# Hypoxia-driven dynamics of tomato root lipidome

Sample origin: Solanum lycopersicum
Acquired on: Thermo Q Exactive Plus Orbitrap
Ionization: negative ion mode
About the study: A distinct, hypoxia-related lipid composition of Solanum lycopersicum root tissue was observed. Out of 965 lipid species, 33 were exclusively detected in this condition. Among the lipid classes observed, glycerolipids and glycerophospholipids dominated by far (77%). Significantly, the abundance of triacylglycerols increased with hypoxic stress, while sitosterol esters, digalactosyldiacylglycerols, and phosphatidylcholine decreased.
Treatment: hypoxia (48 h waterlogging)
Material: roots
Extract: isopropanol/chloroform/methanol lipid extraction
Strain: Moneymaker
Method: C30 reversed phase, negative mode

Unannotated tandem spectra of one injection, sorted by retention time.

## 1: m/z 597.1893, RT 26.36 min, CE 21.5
(69.911 20)
(69.916 45)
(86.059 6)
(100.932 24)
(112.984 13)
(115.919 52)
(158.974 100)
(165.871 5)

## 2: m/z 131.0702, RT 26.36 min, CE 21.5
(59.059 12)
(69.033 13)
(73.052 12)
(85.064 40)
(87.044 100)
(99.924 50)
(113.925 90)
(131.069 67)

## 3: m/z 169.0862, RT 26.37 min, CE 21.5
(50.053 3)
(71.049 9)
(97.064 5)
(125.060 8)
(125.096 100)
(126.100 4)
(134.864 5)
(169.086 36)

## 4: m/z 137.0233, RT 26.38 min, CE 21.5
(71.980 9)
(93.033 86)
(108.020 26)
(137.023 100)

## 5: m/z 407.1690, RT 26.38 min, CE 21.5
(54.079 3)
(68.994 6)
(112.984 100)
(377.073 3)

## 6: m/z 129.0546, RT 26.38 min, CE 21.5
(61.887 10)
(61.987 11)
(69.909 23)
(69.913 100)
(76.876 11)
(84.983 11)
(85.028 53)
(99.925 13)
(101.023 16)
(115.102 10)
(129.054 18)

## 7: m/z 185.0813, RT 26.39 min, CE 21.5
(60.968 3)
(70.950 19)
(123.081 6)
(125.096 12)
(138.889 11)
(139.889 4)
(140.899 59)
(141.091 48)
(141.904 5)
(156.894 100)
(168.207 3)
(185.081 33)

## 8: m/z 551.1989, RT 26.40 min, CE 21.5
(68.994 10)
(112.984 100)

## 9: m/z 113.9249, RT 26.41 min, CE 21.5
(57.033 3)
(59.049 4)
(68.994 100)
(69.998 95)
(97.930 4)
(113.925 42)

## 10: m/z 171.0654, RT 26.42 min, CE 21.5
(76.956 16)
(83.049 11)
(102.955 9)
(112.984 19)
(127.075 100)
(127.111 18)
(149.850 8)
(153.038 10)
(171.066 67)

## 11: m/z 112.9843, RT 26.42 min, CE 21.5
(59.049 2)
(68.994 100)
(112.984 10)

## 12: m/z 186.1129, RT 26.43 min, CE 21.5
(58.962 2)
(115.920 3)
(125.096 58)
(127.888 6)
(139.888 7)
(139.899 2)
(141.904 4)
(142.897 18)
(158.892 27)
(165.081 3)
(186.113 100)
